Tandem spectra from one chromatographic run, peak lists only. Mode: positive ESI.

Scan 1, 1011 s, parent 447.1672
'391.1134': 100
'335.1646': 94
'279.0823': 18
'271.1968': 18
'259.0070': 17
'289.1886': 13
'223.0430': 12
'431.2190': 12
'429.2920': 11
'215.1166': 10
'141.0849': 8
'241.1464': 7
'430.3584': 6
'158.9717': 5
'177.0612': 5
'307.1852': 5
'85.1005': 3
'243.2488': 3
'389.2606': 3
'392.1210': 3
'333.8018': 2

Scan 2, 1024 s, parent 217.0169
'161.1459': 100
'157.0166': 93
'147.0299': 82
'175.0488': 67
'121.0596': 62
'173.0272': 57
'133.0674': 56
'135.0691': 55
'189.1982': 45
'199.1174': 44
'155.0078': 40
'119.0028': 30
'175.9889': 22
'105.0934': 16
'109.1274': 16
'95.1242': 14
'123.0882': 14
'149.1591': 13
'129.0621': 12
'111.0782': 8
'81.1024': 7
'115.1238': 5
'144.8619': 4
'97.0273': 4
'200.0004': 4
'93.0700': 4
'157.9790': 4
'174.1167': 3

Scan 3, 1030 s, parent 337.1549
'319.3235': 100
'277.0775': 14
'301.3087': 9
'291.3262': 7
'295.0413': 6
'320.2829': 5
'263.1399': 5
'223.1226': 5
'249.2163': 5
'221.1487': 5
'225.1699': 5
'265.2884': 5
'273.1747': 4
'165.1764': 4
'255.1630': 4
'279.1049': 3
'109.1166': 3
'124.9962': 3
'189.0058': 3
'175.2106': 3
'193.2102': 3
'305.2782': 2
'292.2615': 2
'281.1051': 2
'149.0953': 2
'309.2211': 2
'195.0927': 2
'163.0592': 2

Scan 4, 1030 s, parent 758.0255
'184.0729': 100
'340.0050': 22
'281.0493': 14
'128.9529': 13
'299.0621': 12
'149.0448': 8
'566.0479': 8
'221.0844': 7
'332.2996': 7
'376.1482': 6
'134.0638': 6
'635.1403': 6
'400.7963': 6
'251.8439': 6
'380.0761': 6
'537.4107': 6
'738.8751': 6
'162.1326': 5

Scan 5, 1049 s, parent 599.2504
'543.1898': 100
'313.1195': 66
'599.2524': 28
'369.1822': 21
'487.1271': 21
'283.1090': 14
'184.0730': 9
'181.0261': 8
'175.0152': 5
'227.0459': 5
'257.0575': 4
'231.0764': 3
'239.0471': 2
'331.1286': 2
'128.9535': 2

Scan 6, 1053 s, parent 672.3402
'617.2504': 100
'655.6099': 46
'654.6045': 24
'613.1757': 13
'487.6814': 11
'588.3148': 10
'628.4657': 9
'637.4034': 9
'561.3038': 9
'173.1050': 7
'587.4750': 7
'645.4343': 7
'569.4130': 7
'611.2261': 7
'545.0980': 6
'478.2984': 6
'614.3371': 6
'473.2878': 6
'617.9221': 5
'231.1587': 5
'590.6472': 5
'459.4443': 5
'636.2137': 5
'567.0788': 5
'570.3912': 5
'595.0092': 4
'615.3250': 4
'289.1792': 4

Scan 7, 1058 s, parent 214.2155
'197.1303': 100
'114.0949': 90
'196.1530': 81
'157.9394': 71
'179.1330': 60
'172.0161': 40
'128.0654': 18
'141.1152': 17
'97.0865': 16
'169.0140': 16
'144.1409': 15
'156.1085': 13
'157.0628': 13
'168.0456': 11
'186.0980': 11
'170.0839': 10
'99.0001': 7
'130.0820': 6
'182.1131': 6
'85.0841': 6
'191.1666': 6
'154.1656': 6
'142.1588': 5
'155.0254': 5
'171.1683': 4
'210.9805': 4
'160.1585': 4
'172.8597': 4

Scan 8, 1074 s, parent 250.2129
'232.1750': 100
'233.2037': 58
'162.0417': 34
'190.0798': 27
'165.0637': 23
'194.0698': 22
'215.2506': 21
'180.1883': 21
'152.0297': 20
'231.2289': 18
'203.9733': 15
'145.0018': 12
'192.1440': 12
'175.0336': 12
'123.1004': 11
'176.0894': 11
'208.1587': 11
'151.0608': 10
'163.1085': 10
'191.1019': 9
'107.9382': 9
'121.1314': 9
'147.1888': 8
'156.9309': 8
'121.9109': 8
'189.1828': 7
'144.0135': 7
'222.1250': 6

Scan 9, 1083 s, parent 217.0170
'147.1544': 100
'161.0596': 84
'157.0433': 58
'199.1406': 52
'175.1202': 50
'133.0851': 49
'173.0580': 40
'121.1131': 36
'189.1101': 32
'135.1004': 32
'155.0820': 27
'119.0549': 23
'107.1383': 13
'175.9975': 12
'129.0538': 10
'149.0644': 10
'157.9882': 10
'123.0443': 9
'105.0227': 7
'158.9344': 6
'95.1098': 6
'85.1201': 4
'81.0309': 3
'174.0412': 3
'145.0113': 2
'111.0917': 2

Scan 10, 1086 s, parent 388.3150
'371.0837': 100
'328.2528': 12
'332.2455': 11
'330.4076': 8
'347.1021': 6
'344.2976': 6
'287.8492': 6
'269.3119': 6
'304.3049': 5
'372.3312': 5
'361.3174': 5
'311.2498': 4
'331.1183': 3
'352.3260': 3
'371.7240': 3
'326.3542': 3
'360.2578': 3
'353.1374': 3
'233.0675': 2
'126.9256': 2
'334.2907': 2
'209.1087': 2
'366.2962': 2
'255.1343': 2
'227.2841': 2

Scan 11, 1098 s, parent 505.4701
'364.2921': 100
'363.2886': 11
'128.9538': 10
'206.9751': 7
'432.2355': 4
'264.3083': 4
'468.9623': 4
'366.0439': 3
'492.7895': 3
'127.0334': 3

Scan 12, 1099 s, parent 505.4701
'364.3807': 100
'278.2331': 94
'487.3702': 44
'488.3882': 44
'261.1707': 36
'243.2017': 20
'363.3282': 14
'447.3345': 9
'445.3589': 9
'449.3340': 6
'424.3648': 5
'228.2722': 5
'470.2927': 5
'461.5399': 5
'173.1375': 4
'443.4149': 4
'163.1368': 4
'196.2523': 3
'423.3551': 3
'222.0646': 3
'446.3346': 3
'473.5670': 3
'137.0336': 2
'444.4775': 2
'427.8698': 2
'182.1187': 2
'123.1163': 2
'296.1270': 2

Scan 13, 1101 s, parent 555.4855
'278.2101': 100
'261.1556': 32
'243.2721': 15
'538.5356': 10
'328.1923': 10
'537.4854': 8
'547.0215': 6
'497.2896': 5
'327.1661': 4
'495.3569': 3
'511.1978': 3
'329.2456': 3
'163.1383': 3
'539.5024': 3
'470.2836': 2
'520.4724': 2

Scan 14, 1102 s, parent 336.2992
'318.1961': 100
'319.3165': 62
'276.1042': 29
'280.1919': 25
'308.2683': 21
'294.1539': 11
'275.2456': 11
'191.0171': 11
'231.2138': 10
'292.0576': 10
'138.0196': 9
'290.2087': 9
'277.1554': 9
'233.0669': 9
'316.1778': 8
'300.1248': 8
'212.1678': 8
'206.1605': 8
'235.2429': 7
'241.8972': 7
'288.1980': 7
'254.0891': 7
'149.0493': 7
'293.1593': 7
'190.1375': 6
'279.2144': 6
'278.2422': 6
'234.1768': 6

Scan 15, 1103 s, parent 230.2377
'88.0620': 100
'102.0202': 69
'89.0470': 42
'103.1418': 39
'117.1258': 27
'116.0460': 26
'131.1015': 16
'130.0555': 12
'145.1386': 11
'187.1440': 11
'144.0528': 11
'100.1343': 11
'159.1376': 10
'173.1543': 8
'192.1584': 6
'210.2344': 6
'114.1004': 5
'101.1051': 5
'158.1528': 5
'86.0322': 5
'97.1172': 4
'97.9852': 4
'110.0907': 4
'57.0607': 4
'58.0595': 4
'172.2126': 4
'115.0413': 3
'72.0440': 3

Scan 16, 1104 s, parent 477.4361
'250.2135': 100
'128.9531': 10
'314.2766': 8
'155.0101': 8
'341.3084': 7
'201.9960': 5
'269.7246': 5
'299.0344': 5
'471.0974': 5
'471.1931': 5
'197.9663': 5
'396.0539': 5
'104.8984': 4
'137.1409': 4
'346.1396': 4

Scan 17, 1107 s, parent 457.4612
'229.1838': 100
'230.1678': 57
'228.1968': 53
'439.2946': 2

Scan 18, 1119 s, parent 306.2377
'306.2399': 100
'289.2523': 11
'222.9767': 7
'164.9199': 6
'123.1160': 5
'264.9853': 5
'95.0856': 5
'109.1012': 5
'107.0850': 5
'227.2611': 5
'293.0370': 4
'189.1636': 4

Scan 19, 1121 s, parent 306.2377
'289.2043': 100
'288.2338': 89
'271.2467': 31
'262.2086': 14
'263.9865': 14
'306.2378': 13
'246.2297': 12
'210.2442': 11
'208.1767': 10
'278.2596': 10
'248.0707': 10
'125.0571': 9
'260.2477': 9
'236.2473': 9
'166.0632': 8
'123.0360': 8
'198.1961': 7
'229.0813': 7
'170.0174': 7
'265.0435': 7
'222.1212': 7
'162.1356': 7
'104.0174': 6
'192.7697': 6
'261.2852': 6
'179.0973': 6
'163.0789': 6
'193.9979': 6

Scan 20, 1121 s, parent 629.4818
'629.4848': 100
'544.3352': 88
'485.2622': 80
'146.9814': 12
'352.1703': 8
'128.9530': 6
'452.9703': 5
'459.2419': 5
'458.3147': 4
'380.1491': 4
'195.0972': 3
'330.6665': 3
'358.3604': 3
'111.1030': 3

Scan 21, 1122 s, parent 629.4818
'544.3434': 100
'612.3876': 14
'545.4013': 13
'611.5303': 8
'518.3878': 8
'352.1865': 6
'570.3650': 5
'569.3759': 4
'571.4733': 4
'505.3856': 3
'519.4260': 3
'402.3742': 2

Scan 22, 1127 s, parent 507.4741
'489.4039': 100
'490.4729': 56
'394.3484': 36
'279.1884': 22
'422.4364': 22
'447.3851': 21
'228.2301': 18
'498.5292': 16
'280.2142': 14
'420.4645': 13
'471.4240': 12
'445.4099': 11
'281.1644': 11
'463.4455': 10
'448.3275': 10
'429.4066': 10
'421.3889': 10
'278.1811': 9
'419.4634': 9
'426.3512': 7
'480.3084': 7
'450.4991': 7
'461.4283': 7
'245.2593': 6
'299.2164': 6
'320.3674': 5
'336.3974': 5
'313.2250': 5

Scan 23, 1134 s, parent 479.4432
'419.2547': 100
'420.2581': 66
'163.0152': 19
'124.9996': 11
'181.0258': 10
'318.1623': 7
'184.0733': 5
'479.4442': 5

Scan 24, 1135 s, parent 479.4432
'420.3286': 100
'419.3196': 88
'421.3200': 23
'251.2176': 17
'461.4796': 11
'252.2849': 10
'250.1960': 8
'367.2269': 4
'462.4707': 4
'445.3746': 3
'443.4813': 3
'405.4035': 3
'433.4240': 2
'391.4364': 2
'417.4971': 2
'278.2196': 2

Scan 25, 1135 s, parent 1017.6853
'184.0729': 100
'496.3383': 26
'104.1066': 14
'522.3541': 7
'478.3279': 5

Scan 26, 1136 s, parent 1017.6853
'522.3290': 100
'496.3342': 93
'625.5544': 32
'478.3281': 17
'504.4285': 12
'510.3414': 9
'679.4156': 7
'536.3885': 5

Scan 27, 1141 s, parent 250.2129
'232.2383': 100
'231.2677': 33
'233.1902': 24
'138.1403': 20
'215.1348': 15
'81.1160': 11
'135.1187': 11
'164.1215': 10
'162.1821': 10
'190.2068': 9
'180.2090': 9
'166.1300': 8
'137.0150': 8
'151.1157': 7
'136.1174': 7
'123.1305': 7
'96.0738': 6
'121.1095': 6
'176.2193': 6
'207.2368': 6
'187.2350': 6
'209.1567': 5
'133.1005': 5
'192.1597': 5
'145.1102': 5
'149.0779': 5
'83.0716': 4
'161.1608': 4

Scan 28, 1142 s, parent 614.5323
'502.4857': 100
'475.4824': 29
'460.4937': 12
'501.4962': 10
'140.0663': 4
'363.3237': 3
'599.5794': 3
'542.5676': 2

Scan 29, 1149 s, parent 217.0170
'199.0634': 100
'173.0974': 91
'157.1323': 82
'161.0427': 65
'155.1183': 59
'175.1711': 43
'147.1622': 43
'189.1558': 30
'133.0897': 30
'176.0164': 25
'135.1116': 20
'174.1676': 19
'119.0513': 17
'115.0898': 16
'158.0537': 12
'129.0346': 12
'111.0687': 11
'95.1207': 10
'156.1909': 7
'158.9789': 6
'81.0592': 6
'143.1130': 6
'199.9960': 5
'146.1860': 4
'83.0424': 4
'188.1001': 2

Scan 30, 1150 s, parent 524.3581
'506.3869': 100
'184.0197': 82
'185.0149': 37
'186.0033': 21
'274.2403': 6
'273.1705': 5
'339.3807': 5
'504.4571': 4
'507.4201': 3
'124.9360': 2

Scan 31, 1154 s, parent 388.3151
'388.3184': 100
'111.9217': 22
'300.2291': 22
'129.9320': 16
'133.0852': 14
'340.1658': 8
'273.1820': 7
'130.0108': 6
'124.0675': 5
'96.9062': 5
'347.9266': 5
'352.7789': 5
'283.1879': 5

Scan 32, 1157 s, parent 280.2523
'263.2620': 100
'245.2361': 40
'262.2710': 28
'244.2445': 11
'165.1179': 3
'163.1278': 3
'179.1653': 3
'184.2214': 3
'198.1926': 3
'243.2762': 3
'164.1120': 2
'224.1945': 2
'178.1462': 2
'170.1111': 2

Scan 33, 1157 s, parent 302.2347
'302.2369': 100
'218.1239': 6
'285.2215': 5
'112.0153': 5
'277.3217': 4
'95.8972': 4
'106.0110': 4
'227.8780': 4
'226.7584': 4
'184.0773': 4

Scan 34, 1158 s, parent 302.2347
'285.2194': 100
'284.2659': 25
'267.2764': 18
'201.1356': 9
'243.2484': 5
'187.1606': 5
'218.1420': 5
'257.2570': 3
'203.1119': 3
'173.1507': 2
'282.3378': 2
'229.2501': 2
'241.2493': 2

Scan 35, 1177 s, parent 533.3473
'515.3365': 100
'487.0984': 37
'516.3977': 37
'473.3181': 33
'524.9512': 29
'451.1745': 25
'488.3600': 18
'280.2639': 16
'472.4784': 16
'459.1837': 16
'501.3811': 15
'477.2412': 15
'474.3718': 14
'392.3060': 14
'448.3763': 13
'489.3698': 13
'255.1987': 12
'475.2915': 12
'457.3894': 12
'254.2948': 11
'445.3565': 11
'429.3306': 11
'413.2932': 9
'406.4116': 9
'340.3176': 8
'401.0767': 8
'403.3306': 8
'430.4588': 7

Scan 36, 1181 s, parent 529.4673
'529.4600': 100
'511.3369': 57
'512.3329': 39
'276.1907': 33
'469.2932': 24
'473.2849': 13
'389.2828': 13
'402.3382': 12
'250.2655': 11
'388.3167': 10
'471.2655': 10
'483.0422': 10
'484.0270': 10
'443.4044': 9
'455.2495': 9
'335.2508': 8
'445.1105': 7
'517.7994': 7
'294.0263': 7
'493.2598': 6
'435.2837': 6
'383.1783': 6
'453.2527': 5
'239.1235': 5
'369.2678': 5
'209.0181': 5
'397.2761': 5
'390.3368': 5

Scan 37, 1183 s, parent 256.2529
'238.2005': 100
'220.1831': 59
'239.1814': 17
'221.1956': 10
'237.2692': 5
'164.1077': 3
'219.1735': 3
'150.0642': 3
'171.0999': 3
'199.1569': 3
'185.1670': 3
'136.0467': 3
'128.0403': 3
'129.0585': 2
'157.0679': 2
'143.0378': 2
'149.0164': 2

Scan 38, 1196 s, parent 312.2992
'284.2870': 100
'294.2652': 67
'295.2439': 26
'276.2735': 22
'152.1741': 14
'270.2485': 11
'277.2999': 10
'253.1223': 8
'192.1835': 7
'267.3245': 7
'151.1797': 6
'123.1351': 6
'285.2618': 6
'234.2417': 6
'239.2742': 5
'124.0866': 5
'183.0833': 5
'166.1267': 5
'256.1666': 5
'214.1610': 4
'211.2080': 4
'206.2433': 4
'185.9836': 4
'253.9885': 4
'209.1488': 4
'137.1046': 4
'228.0918': 4
'95.1148': 3

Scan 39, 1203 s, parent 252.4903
'235.2041': 100
'217.1858': 42
'234.1872': 15
'211.0801': 15
'193.0767': 12
'236.1255': 10
'195.0892': 8
'151.1495': 5
'137.1371': 5
'138.1308': 4
'196.1587': 4
'109.1229': 4
'218.1617': 3
'128.0922': 3
'194.1333': 3
'121.0388': 3
'207.2196': 3
'177.1358': 3
'165.1427': 2
'123.1089': 2
'156.1963': 2

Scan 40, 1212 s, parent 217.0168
'199.0600': 100
'157.0584': 71
'173.0635': 56
'155.0949': 54
'175.0920': 49
'161.1553': 36
'147.1703': 23
'189.0950': 14
'133.1322': 14
'176.0848': 14
'111.0508': 10
'119.0376': 7
'159.1174': 7
'129.0093': 7
'135.0958': 7
'123.0948': 4
'114.8870': 4
'199.8813': 4
'143.0205': 4
'157.9533': 4
'174.1007': 4
'171.1894': 3

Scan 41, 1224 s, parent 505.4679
'184.0729': 100
'128.9530': 58
'198.9738': 40
'462.2556': 33
'446.2737': 26
'264.2300': 24
'220.9538': 18
'450.3874': 15
'327.8547': 15
'104.8617': 15
'292.1999': 14
'279.8689': 14
'342.8518': 14
'387.9124': 13
'338.1968': 13
'436.7197': 13
'351.7123': 13
'252.7339': 12
'393.6804': 12
'93.9664': 12
'192.0691': 12

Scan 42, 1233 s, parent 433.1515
'377.0977': 100
'335.1660': 80
'321.0131': 33
'279.1134': 33
'416.3948': 13
'271.1757': 11
'215.1119': 10
'244.9491': 9
'222.9787': 8
'415.3169': 7
'171.1081': 5
'398.4447': 4
'158.9745': 3
'154.0708': 2
'187.1443': 2

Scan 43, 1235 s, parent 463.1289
'445.3871': 100
'446.3215': 48
'444.3210': 44
'420.3725': 38
'403.3912': 32
'419.4413': 23
'405.1392': 18
'427.3628': 15
'255.2143': 12
'305.2409': 12
'192.9313': 11
'377.8932': 11
'375.2494': 9
'407.1592': 8
'318.3419': 8
'454.3673': 8
'374.2650': 8
'406.1716': 7
'349.4009': 7
'351.3177': 7
'197.0716': 6
'402.3731': 6
'191.1537': 6
'291.1814': 6
'417.3874': 6
'379.3181': 5
'337.2997': 5
'369.4391': 5

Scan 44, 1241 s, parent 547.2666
'529.4820': 100
'491.2612': 96
'530.4379': 60
'490.3623': 26
'528.4699': 24
'220.8753': 23
'487.3933': 16
'489.5337': 15
'293.2660': 14
'292.2114': 9
'473.4133': 9
'512.4316': 9
'462.0933': 8
'485.4504': 8
'459.5594': 7
'419.0403': 6
'465.2183': 5
'486.4286': 5
'538.2858': 5
'484.5267': 5
'433.3224': 5
'502.4169': 5
'208.0223': 5
'164.9641': 4
'279.2498': 4
'353.2616': 4
'515.4242': 4
'472.7591': 4

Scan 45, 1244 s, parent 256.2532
'239.1751': 100
'238.1858': 55
'221.1519': 49
'220.1609': 33
'219.1532': 7
'150.0282': 3
'124.0333': 3
'128.9745': 3
'143.0450': 3
'157.0744': 3
'171.1048': 3
'164.1252': 3
'185.1304': 2
'200.1351': 2
'115.0995': 2
'237.2814': 2
'128.0254': 2
'122.9999': 2
'138.0337': 2

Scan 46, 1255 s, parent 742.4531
'724.4499': 100
'683.5268': 82
'489.1050': 65
'684.6335': 56
'657.3261': 55
'725.2600': 53
'686.3118': 37
'658.1406': 35
'698.7894': 32
'726.0329': 30
'682.4413': 29
'639.2072': 25
'473.9496': 25
'459.0519': 25
'344.6752': 24
'252.1199': 23
'644.3152': 22
'685.4293': 21
'468.7737': 20
'679.6647': 20
'706.5018': 19
'660.2513': 19
'581.4302': 18
'478.5306': 18
'687.5449': 18
'405.2676': 16
'627.6274': 16
'656.4760': 15

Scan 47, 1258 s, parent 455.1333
'437.3656': 100
'395.2945': 28
'438.4490': 20
'213.1781': 19
'397.3473': 17
'285.2655': 16
'446.9768': 16
'373.2656': 15
'325.2477': 14
'393.9764': 12
'367.3635': 12
'335.0507': 10
'375.3080': 10
'199.1473': 10
'419.3088': 10
'337.4153': 10
'399.2443': 10
'423.7393': 10
'381.3061': 9
'297.2374': 9
'383.7037': 8
'329.2502': 8
'409.4661': 8
'253.1351': 7
'341.1429': 7
'265.2250': 7
'392.1041': 7
'283.0156': 7

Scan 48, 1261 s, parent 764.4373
'511.2164': 100
'455.1930': 30
'276.2002': 13
'579.7547': 3
'746.7762': 3

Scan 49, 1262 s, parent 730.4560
'712.6387': 100
'713.5341': 76
'645.1234': 57
'627.3087': 43
'686.3502': 40
'646.2267': 36
'670.6671': 30
'184.0139': 27
'502.3073': 27
'504.4569': 26
'708.4620': 22
'674.3925': 20
'358.9953': 19
'671.4598': 19
'704.6312': 17
'409.3709': 17
'698.4456': 15
'695.6630': 14
'656.2809': 14
'540.0262': 14
'489.2719': 14
'575.5314': 13
'395.3527': 13
'559.3266': 13
'495.8584': 12
'696.5821': 12
'483.4460': 12
'654.5980': 12

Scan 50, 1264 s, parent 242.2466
'88.1140': 100
'102.0381': 75
'116.1005': 71
'130.1317': 17
'223.2709': 16
'144.1852': 14
'74.0930': 11
'114.0831': 8
'83.1049': 7
'225.0813': 7
'121.0754': 7
'57.0709': 6
'142.1009': 6
'128.1202': 6
'100.1228': 5
'59.9265': 5
'135.0957': 5
'205.2029': 5
'206.1839': 5
'199.1945': 4
'188.0210': 4
'172.2071': 3
'181.9536': 2
'89.0810': 2
'212.7920': 2
'107.1104': 2

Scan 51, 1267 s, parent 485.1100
'485.1115': 100
'104.1067': 46
'105.1099': 17
'184.0730': 9
'185.0765': 4
'186.0774': 4
'106.1104': 3
'124.9996': 2

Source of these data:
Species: Homo sapiens
Mass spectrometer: LTQ Orbitrap Velos
Preparation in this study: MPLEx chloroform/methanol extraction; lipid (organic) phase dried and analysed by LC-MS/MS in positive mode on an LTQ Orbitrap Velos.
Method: lipidomics, positive mode
Material: Calu-3 2B4 cells
Treatment: mock infection
Time: 3 hours
Study: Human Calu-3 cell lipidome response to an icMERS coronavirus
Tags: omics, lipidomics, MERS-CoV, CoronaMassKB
